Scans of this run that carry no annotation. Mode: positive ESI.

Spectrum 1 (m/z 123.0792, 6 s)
mass_to_charge <- c(79.0545, 82.0528, 95.0492, 105.0336)
int <- c(14, 100, 8, 17)

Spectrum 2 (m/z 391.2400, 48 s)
mass_to_charge <- c(121.0286, 149.0236, 207.1108)
int <- c(24, 22, 100)

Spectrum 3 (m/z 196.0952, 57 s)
mass_to_charge <- c(120.0446, 121.0286, 122.0318, 140.0346, 151.0505, 153.0549, 196.0965)
int <- c(6, 100, 4, 11, 7, 6, 17)

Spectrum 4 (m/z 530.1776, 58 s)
mass_to_charge <- c(146.0603, 188.0709, 189.0742, 205.0976)
int <- c(18, 100, 4, 29)

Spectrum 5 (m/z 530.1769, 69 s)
mass_to_charge <- c(146.0602, 188.0708, 189.0742, 205.0975)
int <- c(17, 100, 5, 30)

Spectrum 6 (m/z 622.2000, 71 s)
mass_to_charge <- c(146.0602, 188.0708, 189.0743, 205.0975)
int <- c(12, 100, 7, 54)

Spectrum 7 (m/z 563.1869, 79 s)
mass_to_charge <- c(146.0602, 188.0708, 189.0741, 205.0974)
int <- c(17, 100, 4, 28)

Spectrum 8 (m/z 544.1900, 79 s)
mass_to_charge <- c(130.0500, 146.0602, 188.0708, 189.0743, 205.0974)
int <- c(4, 17, 100, 5, 33)

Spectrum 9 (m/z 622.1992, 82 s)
mass_to_charge <- c(146.0602, 188.0708, 189.0742, 205.0975)
int <- c(11, 100, 6, 53)

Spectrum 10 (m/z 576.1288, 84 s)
mass_to_charge <- c(188.0708, 192.0333, 210.0441, 218.0118, 228.0547, 236.0233, 254.0338, 255.0369, 272.0443, 327.1017, 345.1126, 353.0815, 397.0713, 398.0747, 415.0818)
int <- c(4, 29, 92, 4, 16, 62, 100, 5, 5, 29, 4, 8, 76, 7, 29)

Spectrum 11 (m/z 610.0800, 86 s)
mass_to_charge <- c(70.0655, 188.0708, 192.0333, 210.0441, 218.0119, 228.0547, 236.0233, 254.0337, 272.0440, 281.1133, 327.1019, 351.0659, 353.0829, 369.0763, 397.0713, 398.0741, 415.0817)
int <- c(4, 13, 19, 58, 4, 10, 56, 100, 7, 4, 25, 9, 6, 5, 90, 9, 36)

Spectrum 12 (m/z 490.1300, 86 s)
mass_to_charge <- c(105.0336, 130.0500, 148.0393, 162.0222, 180.0116, 180.0657, 180.0882, 206.0272, 269.0591, 311.0693)
int <- c(100, 8, 5, 20, 23, 47, 6, 13, 9, 10)

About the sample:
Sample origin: Homo sapiens
Acquired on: Q Exactive
Material: urine
Method: C18 positive ESI, Q Exactive
Clinical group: healthy
Extract: methanol
Study: Amerindians UrbanizationGradient
Accession: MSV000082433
